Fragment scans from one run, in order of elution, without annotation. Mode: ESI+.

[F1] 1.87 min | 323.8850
strong (>30%): 172.9418 174.8717 176.8682 178.8657 222.8554 254.8802 256.8837 258.8742 278.0186
medium (5-30%): 105.9631 110.9410 112.9393 126.9373 128.9348 144.9456 154.9288 156.9320 175.9417 177.8694 179.8674 194.8768 196.8732 218.8608 220.8580 236.8720 240.0545 240.8635 242.0604 260.0125 260.8654 262.8597 276.8795 282.8574 298.8697 300.8707 302.8691

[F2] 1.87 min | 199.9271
strong (>30%): 80.9356 111.9030 112.9060 113.9031 114.9084 176.9137 178.9054
medium (5-30%): 100.0653 105.9784 107.9592 108.9290 109.8979 111.9286 114.0568 115.0541 115.9047 115.9209 116.9128 118.9219 126.9353 130.9066 139.9079 140.9597 143.9669 154.9284 157.9062 158.9010 160.9021 162.9025 164.9104 174.9127 180.9162 182.8840 182.9074 194.9258 196.9148

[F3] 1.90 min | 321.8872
strong (>30%): 84.9603 174.8717 176.8668 308.0317
medium (5-30%): 80.0051 107.9589 121.8575 121.9563 126.9322 128.9353 144.9506 154.9309 161.9862 177.8717 183.0114 192.8818 196.8863 199.8573 201.9259 212.9060 218.8602 220.8582 230.9906 236.8717 238.0562 238.8717 248.0061 254.8830 260.0006 260.0240 260.8699 262.8483 278.0243 282.8555 290.0035 298.8691

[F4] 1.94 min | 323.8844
strong (>30%): 174.8715 176.8677 178.8665 214.9035 222.8574 245.9964 260.0105 278.0207 308.0290
medium (5-30%): 84.9591 110.9249 110.9455 112.9370 120.9420 126.9378 144.9451 154.9303 172.9463 174.9378 177.8682 182.8785 186.0100 197.9621 201.0160 218.8596 220.8603 227.9820 232.9111 236.8691 239.8718 254.8816 256.8745 258.8777 290.0200 300.8683 322.0460

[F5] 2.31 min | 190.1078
strong (>30%): 105.9633 107.9593
medium (5-30%): 80.9362 86.0616 96.0811 97.9686 98.9428 108.9251 116.9530 119.0866 126.9393 126.9603 128.9367 130.0859 136.9326 139.9783 144.9489 167.9593
weak (<5%): 91.0534 98.9753 100.9409 105.0696 106.9641 123.9798 125.9552 125.9865 144.0861 146.9489 148.0234 148.0669 149.9519 149.9791 151.9484 155.9877 172.0362 173.9159

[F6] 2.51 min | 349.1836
strong (>30%): 349.1818
medium (5-30%): 125.0721 178.8629
weak (<5%): 133.0484 140.0888 144.9678 178.8365 178.9028 195.1210 202.9857 216.8746 220.8585 222.0425 222.8567 222.8786 223.8501 225.0622 225.0830 225.8621 239.8716 243.9402 256.8774 259.0702 261.0544 263.0601 263.9013 266.8423 268.1941 268.8857 274.8859 278.8019 281.0474 284.8594 291.1262 302.8607 305.1435

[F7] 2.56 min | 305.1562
strong (>30%): 305.1562
medium (5-30%): 59.8898 84.9602 95.0880 98.9865 104.9392 140.1124 142.9763 158.9886 166.9819 169.0354 172.8636 174.8766 176.9886 178.8711 178.9376 178.9748 179.1158 192.8832 194.9408 195.0252 196.1233 203.0480 203.8705 212.9462 216.0968 216.9362 231.0207 242.8674 245.0718 251.1680 263.9080 278.2315 283.1169 286.1116 303.1355

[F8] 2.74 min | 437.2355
strong (>30%): 437.2350
medium (5-30%): 172.0992
weak (<5%): 121.0405 122.0639 133.9719 136.9308 140.0349 142.0107 144.0838 159.0038 162.0056 167.1156 178.0466 185.1031 215.2212 221.1108 238.8448 240.0844 246.9708 248.0059 248.9365 249.1529 265.0493 280.0417 291.1266 305.9838 327.0081 339.2267 343.0966 344.0988 347.1772 359.9333 387.8096 391.0262 396.9960 418.2161

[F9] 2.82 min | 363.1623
strong (>30%): 363.1632
medium (5-30%): 86.0356 87.0469 92.9869 101.9994 144.9966 145.0182 156.0773 160.0305 167.1258 170.1667 193.1339 198.9779 207.1161 216.0939 218.0033 252.8848 270.1543 271.8887 275.8230 277.0677 278.0706 278.1586 294.8795 295.1492 300.9729 305.1541 306.1262 315.9914 317.1045 324.8977 333.9496 339.2280 341.2330 354.1900 361.2267

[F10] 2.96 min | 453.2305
strong (>30%): 435.2203 453.2298
medium (5-30%): 64.9216 133.1035 134.0500 155.0964 156.0839 158.1100 165.9713 170.1121 172.0971 186.1103 189.9700 204.1174 209.0543 219.0728 237.1242 254.7245 272.0820 277.0933 286.3235 289.0610 309.2117 312.0741 317.3920 335.9174 336.8544 341.2356 365.1498 369.2317 378.9354 379.9227 412.7134 429.1357 432.9201 436.2266

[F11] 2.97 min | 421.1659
strong (>30%): 363.1619 421.1661
medium (5-30%): 87.0524 91.0553 110.0696 127.0933 130.0821 136.0621 164.0231 164.0537 172.0978 185.9503 193.9385 212.0818 230.8817 231.0720 233.1283 233.9758 247.9743 251.0829 251.1648 260.9485 263.0754 298.0589 305.1543 313.2102 342.0182 346.3735 355.1948 364.1697 369.3998 377.1459 388.0206 396.2394 402.6794 410.2457

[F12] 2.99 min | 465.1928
strong (>30%): 407.1886 465.1940
medium (5-30%): 84.9583 86.0963 108.0428 109.0804 120.0822 137.1122 141.0646 143.9931 155.0779 172.0957 173.1024 184.1117 195.1141 206.0332 214.9966 230.8486 252.9037 255.1500 261.1317 272.1411 277.9630 285.0769 286.0713 296.8592 303.9390 312.1937 326.1709 340.9384 345.4162 364.7830 376.1624 405.2486 408.1897 449.1899

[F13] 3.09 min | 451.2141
strong (>30%): 451.2147
medium (5-30%): 393.2069 394.2074
weak (<5%): 83.8789 87.0450 107.0759 120.0844 129.1048 136.0737 138.0658 172.0974 180.1121 194.8587 206.0703 232.0869 247.1268 254.0961 258.9391 269.9321 272.1706 275.1111 276.1135 281.0436 282.9262 291.1806 292.0938 293.1717 325.1448 332.1103 333.3213 350.1314 350.1723 368.0323 388.2243 436.2376 442.2218

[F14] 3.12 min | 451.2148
strong (>30%): 393.2064 451.2144
medium (5-30%): 394.2122
weak (<5%): 91.9833 123.0894 125.0178 179.1185 186.1185 205.0415 209.1205 229.9675 231.0842 238.8538 242.0317 254.1035 261.1510 266.0597 279.1341 290.8653 293.0288 303.1805 314.2129 317.9377 328.7535 331.2108 341.2317 346.0556 363.2285 379.3690 386.2294 387.4492 391.3482 393.7033 405.8770 416.1694 435.2164

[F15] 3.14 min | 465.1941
strong (>30%): 407.1886 465.1933
medium (5-30%): 349.1810 408.1932
weak (<5%): 79.0532 112.0063 120.0256 130.0902 149.0579 154.0425 155.0680 156.0995 168.1579 169.1388 176.0590 185.1150 195.0912 203.1332 209.0602 211.0192 240.1367 247.0144 255.9603 266.9035 288.9058 305.1810 328.9446 334.8474 363.1658 368.0374 374.8758 378.9627 400.2024 404.0011 435.2147 454.1732

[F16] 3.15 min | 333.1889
strong (>30%): 333.1876
medium (5-30%): 87.0445 102.0536 123.0563 128.1218 139.8867 140.1030 141.9680 157.0123 163.0826 165.1044 174.0549 183.0883 186.1050 192.0305 194.9725 201.9620 203.9443 207.9350 210.9470 213.1585 215.0170 215.8952 216.1085 221.0575 226.1223 226.8971 235.9382 240.9228 248.1717 271.8396 293.8972 297.0407 300.1424 310.0657 331.2153

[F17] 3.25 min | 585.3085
strong (>30%): 585.3090
medium (5-30%): 440.4933 542.2489 567.2988 568.2985 569.2958
weak (<5%): 130.0619 172.0963 234.1312 278.1024 279.1343 281.0972 283.1004 286.0008 322.9802 327.7994 339.0938 350.0276 371.0985 372.9580 407.2040 423.1657 424.1313 441.1527 445.3419 498.2558 534.3939 538.2332 541.2512 550.7800 552.2365 552.7551 565.4738 567.4561 567.9297 583.2903

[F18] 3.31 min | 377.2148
strong (>30%): 377.2145
medium (5-30%): 84.0794 84.9565 95.0921 110.0735 126.0959 127.0127 129.0993 132.0804 139.1213 159.1090 171.0755 171.8277 172.0988 178.9696 183.0910 193.1008 197.0069 197.1241 230.1425 237.1367 256.0653 256.1215 258.1307 261.1590 270.1640 273.1817 278.1288 306.1924 315.9879 316.2070 319.1299 331.2175 331.8207 338.6850 375.1891

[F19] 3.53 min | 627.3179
strong (>30%): 627.3173
medium (5-30%): 101.0739 168.0752 171.1247 204.0918 208.9709 221.0218 234.1308 245.1362 247.0954 269.1878 298.2133 298.9254 350.2428 354.8634 399.9754 408.7572 420.0223 424.3640 432.7049 437.2445 455.0713 462.6973 463.1082 476.6680 506.8507 530.6088 547.2812 561.2597 570.3209 571.3210 579.2928 582.1190 624.0447 625.0439 625.3968

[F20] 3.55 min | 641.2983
strong (>30%): 641.2977
medium (5-30%): 113.1050 130.0821 147.1033 155.0852 172.0950 173.1250 201.1378 211.1518 220.0152 226.1250 267.0494 275.9878 331.1219 333.8839 355.7027 364.0172 395.2823 399.8681 401.0575 434.9116 442.1212 451.9219 520.4425 531.8091 552.2403 553.1188 558.2780 560.3063 580.9350 582.2820 583.2996 585.8322 602.0284 615.2230 638.7952

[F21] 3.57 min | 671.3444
strong (>30%): 671.3453
medium (5-30%): 90.9756 102.0535 112.0378 141.0692 172.0934 176.1247 195.1139 226.1489 234.1369 236.1212 263.1623 288.0917 314.0224 320.0890 340.1164 340.1604 354.0597 358.9980 361.1632 362.0401 403.0303 470.4950 474.7776 485.3128 523.0259 573.0374 596.8628 607.2271 612.7945 613.3320 614.3488 620.1681 623.0327 638.2275 639.7399

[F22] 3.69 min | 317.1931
strong (>30%): 317.1924
medium (5-30%): 75.0180 86.0926 105.0309 112.0884 122.0748 135.9416 136.0228 136.0877 138.0659 152.0466 154.0745 161.0531 162.9405 171.0339 174.0575 176.9489 177.1182 179.1052 181.1113 182.0220 185.0894 187.0814 196.0927 197.1296 197.1491 207.1418 217.9622 237.0172 240.0320 247.0925 255.1563 257.0873 266.9587 278.1586 288.8585

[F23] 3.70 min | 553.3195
strong (>30%): 553.3193
medium (5-30%): 100.0703 129.1035 477.2328 533.3051 551.3012 551.3760
weak (<5%): 115.0861 146.0613 163.9926 167.1386 172.0965 187.0689 220.1481 227.1157 261.0033 264.9682 269.1163 274.1287 275.1268 285.0501 288.0752 318.9558 321.0110 326.0129 335.2585 341.2358 347.1595 359.0248 363.0170 367.1341 388.1108 401.0897 415.0956 441.1440 522.2902

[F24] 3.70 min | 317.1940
strong (>30%): 317.1906
medium (5-30%): 87.0414 99.1032 128.0633 129.1024 139.1025 161.1212 161.9423 170.0915 193.1284 194.9920 195.1058 205.0472 206.8701 213.0679 215.0367 222.9025 225.1369 226.1252 226.1573 233.0373 240.0414 240.1182 249.0147 255.0674 255.1044 255.1404 258.9008 259.0224 260.0824 271.3056 297.2189 298.6771 315.0839 315.1809 315.3309

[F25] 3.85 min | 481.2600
strong (>30%): 481.2625
medium (5-30%): 87.0470 96.0773 111.0722 119.0455 120.0757 124.0839 152.0765 157.0995 163.0192 166.0867 175.1239 189.0917 191.0374 196.9288 199.1106 203.0200 217.1326 228.1014 247.0894 250.0793 252.1268 265.1302 267.1505 267.1895 278.1753 282.0678 308.0317 318.9705 322.6516 382.1776 407.2079 409.1316 411.1646 442.1050 472.2350

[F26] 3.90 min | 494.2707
strong (>30%): 494.2698
medium (5-30%): 84.0829 89.0576 96.0791 122.1077 124.0439 133.0864 142.0863 145.0780 146.1310 166.0866 189.0494 195.0871 226.1222 231.1204 240.1165 246.0904 250.1202 257.0522 262.0383 266.1245 293.1457 296.2018 327.6875 344.1501 350.3843 355.0508 356.8434 366.1976 419.8636 428.2262 438.2366 452.6661 457.5045 465.2712 491.8114

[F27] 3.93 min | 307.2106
strong (>30%): 121.0134 137.0089 153.0030 171.0150
medium (5-30%): 51.9266 84.0775 108.0490 110.0759 122.0134 131.0089 131.0908 132.9660 135.0970 136.9284 142.0793 147.9485 148.0918 155.0196 157.1032 160.0758 161.9980 168.1399 173.0132 173.0562 181.0632 187.0975 195.1031 196.0677 199.1386 202.1231 205.1106 223.1165 233.0920 239.1129 247.1457 305.1517

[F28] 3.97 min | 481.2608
strong (>30%): 481.2579
medium (5-30%): 84.0502 89.0614 120.0801 141.1072 162.1245 163.1182 167.0770 169.1027 195.9814 215.0637 230.1636 241.9792 257.2053 271.1485 277.0965 278.0559 283.1705 293.8155 331.2143 339.2438 346.2592 353.9657 357.1855 359.0061 359.8955 369.1022 377.2350 400.9903 406.2898 422.1806 425.0896 434.1166 461.1687 471.8116 478.2670

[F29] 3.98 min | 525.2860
strong (>30%): 525.2871
medium (5-30%): 87.0469 95.0861 101.0600 111.0721 114.0977 117.0757 123.0453 126.0981 129.1024 133.0898 149.9937 153.0572 167.0488 167.1593 176.1197 221.1492 247.0988 286.2596 296.0844 301.8047 352.8932 364.1732 373.0769 383.1846 385.1639 397.7012 401.1137 412.9480 423.7137 430.8469 461.0065 463.5537 470.2284 488.0543 523.2821

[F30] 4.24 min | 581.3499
strong (>30%): 581.3492
weak (<5%): 101.0619 103.0722 110.0722 129.1023 131.0930 147.0407 169.0043 185.0903 195.0807 207.0559 207.2304 219.9918 222.0812 240.7901 244.1360 255.1372 256.1510 291.1229 308.1606 311.9618 331.2175 335.0510 335.8738 337.0369 361.4128 361.9685 385.4485 391.0651 400.1346 404.8764 409.8231 417.1553 419.2163 427.2807 579.3304

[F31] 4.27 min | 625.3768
strong (>30%): 622.0305 623.0304 625.3759
medium (5-30%): 475.9948 477.9935 540.0041 558.0170
weak (<5%): 114.0902 204.9771 247.9308 248.9201 269.9330 285.1138 288.9306 289.9461 291.9317 309.9370 310.0233 312.0145 331.9493 349.9695 373.9620 393.9742 394.9753 413.9772 415.9712 416.9674 444.9305 455.9902 477.0010 519.7220 541.0070 542.0162 559.0206 621.8690 623.1005

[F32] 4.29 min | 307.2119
strong (>30%): 121.0127 137.0083 153.0047 155.0190 171.0133
medium (5-30%): 84.0046 86.0963 93.0617 106.9381 111.9853 120.0026 122.0157 123.0100 138.9874 143.0358 146.0397 151.0204 154.0023 156.9968 158.0002 166.8715 172.0159 173.0073 173.0885 178.0480 179.9842 187.1178 188.0789 205.1089 219.9977 222.0724 237.0784 239.1150 250.9130 297.0373 303.1287

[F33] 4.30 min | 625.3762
strong (>30%): 622.0271 623.0311
medium (5-30%): 393.9714 475.9931 540.0074 558.0182 623.3596 625.3724
weak (<5%): 137.1052 178.9828 189.0889 204.9787 226.9863 228.1624 247.9261 287.9474 290.9243 291.9390 331.9566 333.9407 373.9663 377.1268 391.2107 395.6701 395.9672 413.9781 415.9692 416.9680 477.0004 477.9857 518.0106 529.9868 541.0151 556.3076 559.0215 588.0624

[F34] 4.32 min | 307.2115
strong (>30%): 121.0137 137.0090 153.0041 155.0201 171.0138
medium (5-30%): 67.9267 84.0830 107.9787 108.1317 109.9291 110.0730 113.0945 118.9982 121.9519 122.0129 132.9729 138.0077 139.0070 154.0967 154.9979 156.9969 158.9561 164.8785 172.0192 183.0183 184.0012 186.8378 190.0632 201.1464 217.9798 221.1052 223.1140 231.1658 239.1107 242.9511 263.1156

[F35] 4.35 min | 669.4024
strong (>30%): 669.3978
medium (5-30%): 86.0981 87.0543 109.0970 126.0200 127.0373 127.0933 171.1145 172.0988 210.0731 229.1574 246.1497 260.1049 270.8998 311.0743 315.3274 330.9160 331.1584 341.1881 344.0064 344.1650 380.2408 414.2011 439.1299 442.4477 452.1505 453.1444 461.9074 471.0174 477.9453 478.1887 505.8941 518.8298 520.9737 631.5617 658.2338

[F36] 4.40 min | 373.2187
strong (>30%): 373.2203
medium (5-30%): 56.0050 87.0470 95.0280 122.0595 123.0961 129.9870 159.0088 162.1169 177.0151 181.0987 186.0155 201.0450 206.0904 207.1247 211.1145 212.1006 213.1063 225.0654 232.9585 234.9763 238.1111 247.9297 251.8932 270.7265 294.9785 308.1750 328.9880 331.9511 337.1382 349.1912 355.1787 357.2155
weak (<5%): 107.0573 110.0751 168.0780

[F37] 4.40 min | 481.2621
strong (>30%): 481.2614
medium (5-30%): 86.0963 100.0832 110.0730 114.0903 141.0670 147.1059 151.9648 156.0747 156.9475 161.0229 182.0301 189.0425 214.1231 217.1355 219.0347 219.0759 227.0589 240.9939 255.1628 257.0141 264.2182 266.1132 271.1387 301.1202 307.9026 313.1393 317.1940 322.9194 331.2048 335.1822 341.2286 370.0958 375.1531 445.1613 468.2262

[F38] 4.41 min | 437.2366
strong (>30%): 437.2366
medium (5-30%): 84.0411 107.0862 139.0932 140.0701 158.0819 166.1021 172.0962 178.0799 181.1167 183.1475 187.0091 192.1104 193.0124 199.1162 202.8331 209.0804 211.9443 214.9265 224.9551 229.9646 238.1479 242.9432 254.0920 290.1573 294.1427 295.1784 318.6684 323.1909 325.9807 327.8317 341.0340 355.1897 386.9527 413.2227 427.1495

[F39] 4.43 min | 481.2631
strong (>30%): 481.2600
medium (5-30%): 84.0811 87.0487 89.9773 102.0656 113.0733 117.0778 120.0775 130.0853 140.0653 172.1170 180.1388 211.1451 213.0771 214.1346 217.1185 225.0354 225.0861 228.1473 233.1556 247.0912 248.1402 249.0868 271.1353 308.8868 320.0572 334.9746 337.0296 339.2191 352.1987 376.9646 384.1032 419.3628 426.1309 451.1069 479.1778

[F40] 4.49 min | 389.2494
strong (>30%): 389.2492
medium (5-30%): 86.0999 112.1115 114.0668 120.0778 128.9781 146.9973 149.0227 162.0763 182.0836 183.1204 200.9913 212.0569 214.9989 216.1288 216.9889 230.9916 232.9844 233.0056 236.9804 240.0780 243.9434 245.0313 255.1059 260.1121 264.9778 272.9384 285.1876 286.1720 308.9039 325.7400 335.2558 341.2594 369.1820 387.2357 387.2472

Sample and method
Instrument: maXis
Run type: blank
Project: Cave Bacteria Metabolic Profiling
Tags: Cave Bacteria
Accession: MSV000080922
